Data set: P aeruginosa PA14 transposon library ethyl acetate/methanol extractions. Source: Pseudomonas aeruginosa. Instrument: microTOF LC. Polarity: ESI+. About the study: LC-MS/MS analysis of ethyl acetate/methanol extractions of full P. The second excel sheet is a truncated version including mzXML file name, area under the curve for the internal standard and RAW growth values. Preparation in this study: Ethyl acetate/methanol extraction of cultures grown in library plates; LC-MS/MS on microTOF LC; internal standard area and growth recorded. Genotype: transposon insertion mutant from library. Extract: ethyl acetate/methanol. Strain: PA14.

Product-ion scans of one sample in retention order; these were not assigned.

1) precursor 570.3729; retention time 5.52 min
```
570.3705 <100.0%>
568.8276 <9.2%>
445.2704 <8.1%>
313.3577 <9.2%>
311.2511 <6.7%>
300.1619 <8.8%>
288.1906 <7.1%>
271.0838 <7.1%>
242.1559 <8.5%>
207.0184 <7.1%>
166.0899 <13.8%>
151.0672 <17.0%>
```

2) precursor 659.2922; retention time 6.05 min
```
659.2917 <100.0%>
527.2967 <20.5%>
495.2593 <9.8%>
433.2089 <12.0%>
416.1846 <14.1%>
415.1708 <9.0%>
401.3000 <8.5%>
399.1321 <10.7%>
384.0961 <10.7%>
380.2952 <9.8%>
331.2212 <12.8%>
324.1862 <15.4%>
323.1853 <63.2%>
268.1334 <22.6%>
267.1261 <31.2%>
184.1709 <11.1%>
163.1328 <15.4%>
146.0799 <15.0%>
```

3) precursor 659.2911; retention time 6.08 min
```
659.2900 <100.0%>
551.3176 <9.6%>
527.3179 <12.3%>
495.2980 <12.6%>
492.0122 <19.3%>
472.2359 <11.3%>
415.1781 <29.2%>
391.1628 <15.0%>
380.2589 <18.6%>
379.2527 <16.6%>
334.3152 <12.3%>
324.1945 <16.3%>
323.1921 <65.8%>
291.1327 <11.0%>
267.1283 <68.8%>
261.1758 <17.9%>
249.1108 <11.0%>
243.7473 <12.0%>
219.1766 <19.6%>
205.1275 <23.6%>
163.1109 <22.6%>
149.0682 <14.6%>
```

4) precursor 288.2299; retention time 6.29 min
```
288.2298 <100.0%>
286.1880 <7.6%>
275.9767 <3.2%>
275.2148 <4.1%>
274.2110 <7.5%>
273.2122 <23.8%>
272.2025 <37.9%>
258.2064 <5.5%>
256.1822 <3.9%>
245.1718 <4.7%>
232.1779 <9.4%>
231.1646 <3.2%>
230.1438 <4.1%>
217.1465 <3.4%>
216.1145 <4.4%>
200.0804 <4.5%>
188.0755 <6.6%>
186.0576 <15.1%>
175.0562 <4.2%>
148.0665 <3.9%>
147.0676 <3.6%>
144.0836 <7.9%>
```

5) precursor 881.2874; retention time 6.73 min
```
475.1060 <6.3%>
474.1038 <13.2%>
473.1040 <57.1%>
472.1071 <26.2%>
471.1069 <100.0%>
286.0413 <7.7%>
268.0262 <2.2%>
217.1080 <7.4%>
173.1173 <3.1%>
172.1169 <43.2%>
116.0539 <11.1%>
```

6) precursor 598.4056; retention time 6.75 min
```
596.2935 <100.0%>
595.3732 <10.9%>
534.5619 <11.4%>
512.3801 <9.5%>
498.5790 <11.9%>
498.2728 <8.0%>
487.3275 <9.9%>
481.1275 <10.9%>
466.2829 <18.9%>
441.2057 <14.4%>
340.3553 <14.4%>
312.1977 <9.9%>
293.1910 <14.4%>
287.1862 <9.5%>
227.0831 <13.4%>
```

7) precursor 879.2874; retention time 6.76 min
```
789.7717 <2.8%>
630.4996 <2.2%>
475.1123 <2.8%>
474.1030 <3.0%>
473.1036 <35.0%>
472.1085 <15.6%>
471.1022 <100.0%>
381.3025 <2.1%>
376.2408 <2.3%>
374.3268 <2.4%>
259.1803 <2.8%>
226.9452 <3.1%>
218.9254 <2.3%>
218.1005 <2.0%>
217.1084 <50.4%>
216.0997 <2.0%>
214.2536 <2.3%>
213.1354 <2.8%>
173.1217 <2.3%>
172.1136 <6.9%>
128.1430 <3.8%>
116.0517 <2.9%>
```

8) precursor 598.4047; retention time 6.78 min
```
596.6256 <5.2%>
596.2878 <100.0%>
595.5084 <5.2%>
572.3906 <4.5%>
498.2810 <6.1%>
497.2663 <7.1%>
496.2595 <5.9%>
441.2538 <5.2%>
438.2765 <5.0%>
281.1139 <8.0%>
229.1425 <4.7%>
179.1100 <5.2%>
138.0043 <6.4%>
133.0915 <8.5%>
89.0537 <7.1%>
```

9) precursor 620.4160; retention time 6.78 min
```
618.4544 <12.7%>
599.4373 <11.0%>
579.3234 <20.2%>
578.3525 <18.5%>
577.3330 <100.0%>
576.3779 <13.3%>
543.3648 <15.6%>
524.3803 <20.2%>
411.1522 <37.0%>
410.1575 <15.6%>
409.1414 <29.5%>
384.1192 <11.6%>
289.1711 <11.6%>
286.1812 <15.0%>
242.9567 <43.9%>
241.9614 <10.4%>
240.9625 <58.9%>
224.9451 <13.3%>
219.1698 <14.4%>
194.9552 <18.5%>
177.1193 <14.4%>
166.0816 <13.9%>
```

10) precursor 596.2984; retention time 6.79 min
```
596.2917 <100.0%>
537.3783 <3.6%>
525.3351 <2.8%>
520.2720 <2.9%>
499.9585 <2.9%>
498.2780 <2.7%>
497.2735 <5.7%>
412.3551 <2.7%>
399.2703 <2.5%>
312.1964 <5.2%>
235.0566 <3.1%>
133.0915 <3.3%>
```

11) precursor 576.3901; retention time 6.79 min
```
576.3893 <100.0%>
571.3387 <6.0%>
544.2809 <8.0%>
543.2614 <26.8%>
537.3305 <11.7%>
518.2529 <9.3%>
446.2172 <7.4%>
445.1971 <17.9%>
411.1522 <6.0%>
389.1317 <10.3%>
377.2043 <6.4%>
368.1567 <7.6%>
347.1716 <18.7%>
345.1518 <9.3%>
300.0545 <10.3%>
257.0388 <6.6%>
242.9859 <12.1%>
235.0566 <6.0%>
211.0365 <8.1%>
147.1193 <10.3%>
116.0138 <18.7%>
95.0525 <6.0%>
```

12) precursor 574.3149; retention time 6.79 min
```
572.7109 <46.4%>
553.3959 <30.9%>
545.2684 <30.9%>
543.2618 <79.4%>
496.3873 <40.2%>
488.2124 <39.2%>
445.1996 <90.7%>
417.1975 <55.7%>
391.1222 <34.0%>
361.1349 <56.7%>
347.1782 <100.0%>
342.0966 <27.8%>
341.0996 <34.0%>
312.0951 <33.0%>
299.0474 <38.1%>
282.0231 <27.8%>
203.1086 <46.4%>
148.1202 <33.0%>
146.0946 <42.3%>
145.1254 <36.1%>
116.0150 <95.9%>
80.0540 <27.8%>
```

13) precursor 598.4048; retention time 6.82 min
```
598.3992 <81.8%>
596.2944 <100.0%>
595.2936 <3.1%>
537.3358 <2.9%>
498.2873 <5.4%>
497.6600 <2.2%>
497.2778 <6.1%>
444.2904 <3.3%>
441.2221 <3.8%>
334.1973 <2.9%>
177.1369 <3.6%>
144.0834 <4.4%>
```

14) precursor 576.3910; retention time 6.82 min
```
576.3885 <100.0%>
555.4390 <4.9%>
543.2796 <11.3%>
537.7348 <7.7%>
537.3148 <5.4%>
487.2070 <5.5%>
445.1971 <7.4%>
404.2931 <3.8%>
403.2428 <4.4%>
368.1421 <8.2%>
348.1848 <4.8%>
347.1792 <16.3%>
275.1404 <4.7%>
267.0798 <4.3%>
245.1216 <4.1%>
242.9906 <7.7%>
221.1379 <3.8%>
203.1031 <4.0%>
177.1114 <4.8%>
159.0202 <4.4%>
147.1110 <4.5%>
116.0210 <6.3%>
```

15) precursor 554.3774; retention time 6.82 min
```
554.3736 <100.0%>
552.3713 <6.8%>
551.3880 <10.1%>
360.0479 <9.6%>
301.2903 <8.1%>
273.1562 <6.1%>
199.1172 <7.6%>
183.1427 <5.3%>
89.0601 <8.8%>
```

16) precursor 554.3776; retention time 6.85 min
```
554.3721 <100.0%>
551.6147 <4.3%>
529.3715 <3.6%>
518.4432 <3.3%>
513.4046 <5.6%>
377.2029 <2.3%>
316.2994 <3.1%>
315.2346 <3.1%>
286.2684 <3.3%>
259.1287 <3.5%>
211.0835 <3.5%>
200.0982 <5.8%>
191.0535 <3.5%>
```

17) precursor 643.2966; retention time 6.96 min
```
643.3038 <100.0%>
641.5692 <6.1%>
605.4916 <4.2%>
599.4797 <8.6%>
510.1822 <6.1%>
483.3883 <6.7%>
393.3135 <7.3%>
236.0491 <6.4%>
233.1688 <6.7%>
164.1190 <12.5%>
```

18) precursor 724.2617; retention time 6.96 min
```
722.3531 <2.1%>
687.4680 <2.3%>
686.4558 <26.6%>
686.2366 <2.3%>
685.4459 <100.0%>
685.2321 <10.8%>
684.2441 <9.1%>
683.2416 <27.1%>
667.2116 <2.3%>
663.4661 <2.1%>
551.3312 <3.1%>
495.2701 <3.3%>
417.1114 <2.4%>
415.1209 <3.4%>
399.0907 <2.0%>
```

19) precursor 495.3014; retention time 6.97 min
```
495.3053 <100.0%>
493.2345 <11.4%>
453.3265 <5.5%>
376.1350 <7.4%>
328.8633 <7.4%>
276.1606 <8.6%>
239.2428 <6.2%>
177.0463 <7.7%>
97.0973 <8.3%>
93.0760 <6.8%>
```

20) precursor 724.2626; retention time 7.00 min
```
687.4457 <2.9%>
686.4429 <24.5%>
685.4411 <100.0%>
685.2384 <8.2%>
684.2464 <6.0%>
683.2371 <17.4%>
669.2036 <2.1%>
667.2009 <5.8%>
415.1012 <2.0%>
```

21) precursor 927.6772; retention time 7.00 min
```
685.4442 <3.1%>
597.7749 <5.7%>
584.1848 <3.5%>
543.7273 <3.5%>
540.4110 <2.6%>
539.3990 <9.2%>
538.4059 <42.4%>
537.3999 <100.0%>
475.1093 <4.3%>
414.2776 <4.8%>
414.0830 <2.5%>
413.2734 <13.2%>
362.8744 <3.2%>
299.2490 <2.3%>
270.1825 <5.2%>
267.1860 <3.1%>
265.0509 <2.7%>
262.1552 <5.0%>
261.1584 <22.6%>
260.1680 <49.9%>
258.1465 <3.2%>
154.8530 <5.7%>
```

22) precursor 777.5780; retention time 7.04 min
```
777.5722 <100.0%>
745.4827 <3.2%>
540.3848 <3.4%>
496.2730 <2.5%>
495.2484 <2.4%>
482.2751 <3.2%>
460.9166 <3.7%>
450.3038 <3.0%>
444.3582 <2.4%>
442.3047 <2.4%>
441.3522 <2.5%>
439.2995 <4.4%>
394.2947 <2.1%>
389.2605 <2.2%>
372.1472 <2.6%>
338.3592 <3.2%>
299.1921 <2.6%>
288.1810 <4.1%>
286.1718 <2.7%>
260.1652 <8.6%>
246.1110 <2.6%>
114.0930 <2.3%>
```

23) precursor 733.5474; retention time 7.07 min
```
733.5409 <100.0%>
663.4603 <3.0%>
609.3915 <2.0%>
537.3809 <2.3%>
528.3754 <2.6%>
419.3115 <3.2%>
406.3214 <1.8%>
398.3227 <2.1%>
396.3226 <2.3%>
395.3249 <3.2%>
394.2694 <2.0%>
393.2988 <6.1%>
383.1472 <4.0%>
341.2145 <1.9%>
316.2205 <3.4%>
279.1628 <2.6%>
244.1748 <2.3%>
221.1477 <2.1%>
219.1803 <2.0%>
177.1202 <1.8%>
163.9045 <3.4%>
```

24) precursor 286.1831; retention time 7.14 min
```
286.1838 <100.0%>
284.3516 <5.3%>
270.1754 <5.3%>
265.3323 <4.2%>
246.9312 <8.1%>
214.0853 <4.0%>
212.0755 <5.3%>
202.0867 <4.9%>
200.0691 <6.9%>
199.0714 <5.7%>
198.0923 <14.8%>
189.0818 <6.7%>
188.0620 <4.9%>
187.0537 <10.9%>
186.0561 <26.3%>
184.0840 <4.5%>
176.0662 <13.6%>
175.0633 <54.2%>
174.0368 <6.1%>
162.0526 <7.9%>
147.0692 <13.0%>
146.0641 <6.9%>
```

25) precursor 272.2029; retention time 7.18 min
```
272.2009 <100.0%>
270.1900 <34.4%>
252.1776 <6.4%>
212.1034 <7.7%>
198.0958 <8.4%>
187.0974 <5.9%>
186.0873 <5.4%>
185.0862 <12.6%>
184.0760 <24.8%>
172.0777 <17.1%>
169.0775 <6.2%>
168.0926 <7.2%>
159.0689 <36.1%>
144.0451 <4.9%>
```

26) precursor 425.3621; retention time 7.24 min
```
425.3564 <45.2%>
423.3262 <100.0%>
422.3169 <2.3%>
408.2938 <5.4%>
407.2926 <15.9%>
406.1024 <2.3%>
387.2000 <2.4%>
367.2441 <2.2%>
349.2561 <3.3%>
340.2374 <2.7%>
339.3209 <3.0%>
254.7759 <2.8%>
219.1800 <3.5%>
205.2253 <2.3%>
187.1498 <2.5%>
151.1461 <2.1%>
```

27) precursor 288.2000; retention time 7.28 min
```
288.2005 <100.0%>
286.1837 <40.1%>
271.1909 <5.2%>
249.1915 <6.2%>
202.0879 <7.0%>
200.0721 <5.5%>
188.0739 <15.9%>
187.0548 <12.0%>
186.0766 <6.8%>
184.0851 <10.9%>
176.0758 <13.3%>
175.0655 <21.4%>
162.0577 <8.1%>
159.0692 <18.0%>
146.0573 <14.3%>
116.0490 <8.6%>
```

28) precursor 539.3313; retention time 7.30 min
```
539.3273 <14.0%>
537.3945 <3.7%>
516.2687 <2.3%>
499.5918 <2.4%>
499.2778 <3.1%>
498.2834 <24.4%>
497.2805 <100.0%>
443.2213 <4.7%>
442.2232 <5.5%>
441.2195 <23.1%>
385.1450 <2.1%>
309.1191 <2.2%>
291.7411 <2.2%>
201.1637 <2.2%>
```

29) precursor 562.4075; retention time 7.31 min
```
560.4354 <4.7%>
559.3744 <5.0%>
520.5503 <6.2%>
476.2930 <7.1%>
475.3077 <9.7%>
447.3728 <5.9%>
421.4545 <6.2%>
420.2269 <10.9%>
419.2337 <71.4%>
405.2205 <10.9%>
365.1679 <10.9%>
364.1705 <29.5%>
363.1748 <100.0%>
359.2502 <13.9%>
357.2861 <4.1%>
317.3094 <8.6%>
307.1097 <38.4%>
299.2469 <5.9%>
260.1355 <8.3%>
253.0593 <8.0%>
252.0362 <10.9%>
251.0531 <9.4%>
```

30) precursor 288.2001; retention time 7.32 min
```
288.1994 <100.0%>
286.1840 <25.3%>
275.2040 <5.6%>
270.1829 <6.1%>
267.0695 <5.6%>
212.1129 <5.6%>
203.0941 <6.1%>
198.1015 <4.8%>
189.0646 <5.6%>
187.0627 <11.9%>
186.0527 <15.5%>
184.0670 <6.3%>
175.0645 <32.2%>
174.0841 <4.6%>
164.1084 <6.5%>
162.0570 <12.7%>
159.0710 <23.2%>
147.0712 <12.3%>
146.0643 <8.1%>
```

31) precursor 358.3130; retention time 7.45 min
```
358.3127 <100.0%>
355.3114 <6.4%>
343.2812 <22.9%>
342.2809 <7.5%>
340.2270 <5.3%>
262.1760 <10.1%>
216.1526 <7.5%>
164.9839 <8.4%>
```

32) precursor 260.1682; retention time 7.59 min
```
260.1679 <100.0%>
247.2141 <4.5%>
244.1766 <4.8%>
230.0918 <4.8%>
188.0682 <5.7%>
186.0630 <5.0%>
175.0665 <37.9%>
147.0656 <10.0%>
136.1104 <8.1%>
```

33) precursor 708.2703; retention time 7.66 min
```
705.5015 <11.4%>
671.2239 <11.2%>
670.2344 <12.1%>
669.2372 <46.1%>
668.2334 <39.4%>
667.2345 <100.0%>
653.1852 <9.5%>
652.2068 <10.7%>
651.2049 <32.5%>
611.1768 <7.8%>
595.1495 <8.8%>
480.0654 <8.6%>
477.1508 <8.6%>
433.1201 <9.3%>
417.1257 <10.7%>
415.1038 <16.6%>
383.0820 <26.4%>
333.0607 <9.0%>
317.0409 <10.0%>
315.0472 <9.0%>
273.1985 <8.3%>
210.9911 <8.3%>
```

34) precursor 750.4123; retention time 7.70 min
```
713.3577 <4.9%>
712.3876 <8.4%>
711.3788 <55.0%>
710.3866 <20.8%>
709.3785 <100.0%>
708.8920 <2.5%>
708.3011 <2.5%>
695.3652 <4.9%>
694.3535 <4.8%>
693.3598 <5.4%>
653.2036 <3.0%>
618.5055 <3.0%>
617.5404 <3.0%>
615.4828 <3.0%>
611.1850 <2.7%>
574.3914 <3.3%>
521.2219 <3.2%>
441.2852 <4.1%>
381.3017 <2.9%>
351.0807 <3.2%>
272.1979 <3.9%>
217.0990 <3.5%>
```

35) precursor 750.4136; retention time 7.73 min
```
712.3832 <19.3%>
711.3801 <55.5%>
710.3787 <39.1%>
709.3804 <100.0%>
696.3511 <4.2%>
695.3472 <7.5%>
694.4308 <4.5%>
693.3538 <15.4%>
667.2086 <3.6%>
653.3146 <6.4%>
617.3477 <3.9%>
615.4905 <4.7%>
599.3460 <3.3%>
572.9725 <5.6%>
562.9462 <4.8%>
507.1843 <3.3%>
441.2994 <4.4%>
387.2108 <8.4%>
335.0837 <4.7%>
321.2390 <4.4%>
288.2025 <4.2%>
271.1058 <4.8%>
```

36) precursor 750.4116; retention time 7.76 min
```
712.3834 <17.7%>
711.3797 <41.1%>
710.3837 <22.3%>
709.3805 <100.0%>
695.3421 <4.7%>
694.3505 <2.5%>
693.3650 <10.0%>
654.2920 <2.5%>
632.4229 <3.4%>
615.4907 <2.6%>
580.5054 <2.2%>
487.1933 <2.5%>
471.1277 <2.2%>
442.3186 <2.5%>
441.2869 <2.8%>
432.1486 <3.1%>
387.2234 <2.4%>
364.4408 <2.9%>
320.9540 <2.2%>
312.2321 <2.6%>
283.1392 <2.9%>
274.0848 <2.5%>
```

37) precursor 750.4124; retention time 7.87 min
```
712.3846 <4.7%>
711.3890 <35.4%>
710.3910 <37.0%>
709.3890 <100.0%>
706.7656 <4.5%>
695.3702 <5.0%>
694.3550 <4.2%>
693.3364 <10.0%>
597.2778 <5.9%>
335.0635 <7.5%>
312.2231 <5.9%>
300.1768 <6.7%>
289.2016 <5.9%>
209.1268 <6.4%>
158.9655 <8.9%>
110.0988 <8.9%>
```

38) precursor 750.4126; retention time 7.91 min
```
712.3897 <9.2%>
711.3914 <40.4%>
710.3906 <35.3%>
710.1511 <8.0%>
709.3900 <100.0%>
694.3359 <8.6%>
693.3864 <4.5%>
646.4346 <11.0%>
633.4376 <5.9%>
615.4923 <9.8%>
559.0859 <11.3%>
483.3715 <8.0%>
474.1798 <11.9%>
447.1611 <5.9%>
411.1316 <7.1%>
386.2260 <7.1%>
355.0731 <10.4%>
261.1154 <8.9%>
260.1719 <10.1%>
241.0491 <6.2%>
193.0931 <8.0%>
```

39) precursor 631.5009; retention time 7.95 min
```
631.4954 <7.2%>
629.4327 <5.5%>
592.6282 <4.6%>
588.4642 <8.8%>
587.4502 <13.9%>
586.4404 <50.1%>
545.4091 <4.2%>
532.3984 <17.2%>
531.3788 <22.6%>
530.3812 <62.7%>
475.3183 <24.6%>
474.3194 <100.0%>
419.2624 <12.1%>
418.2574 <34.9%>
380.2980 <5.5%>
362.1963 <9.5%>
342.2104 <9.2%>
324.2076 <5.0%>
319.2453 <4.0%>
306.1282 <7.5%>
282.1765 <4.4%>
281.2243 <4.0%>
```

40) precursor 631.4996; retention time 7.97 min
```
629.8002 <7.5%>
588.4816 <7.5%>
587.4341 <23.6%>
586.4501 <37.8%>
565.4640 <5.2%>
532.3929 <5.2%>
531.3835 <21.0%>
530.3787 <35.5%>
476.3232 <10.1%>
475.3189 <35.0%>
474.3128 <100.0%>
419.2580 <11.4%>
418.2588 <88.3%>
362.1971 <15.3%>
311.2997 <5.2%>
282.1634 <6.2%>
258.0443 <5.2%>
242.1487 <6.0%>
230.1111 <5.7%>
226.9503 <5.7%>
226.0922 <8.8%>
```

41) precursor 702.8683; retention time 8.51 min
```
565.1850 <6.6%>
522.4557 <15.7%>
439.3050 <8.7%>
437.1966 <7.2%>
430.9601 <7.5%>
427.0992 <5.7%>
362.9230 <14.5%>
294.9450 <5.1%>
227.9381 <9.6%>
226.9540 <100.0%>
176.9753 <9.0%>
171.8319 <5.7%>
162.0484 <8.7%>
158.9638 <26.2%>
151.1378 <7.2%>
90.9756 <8.4%>
```
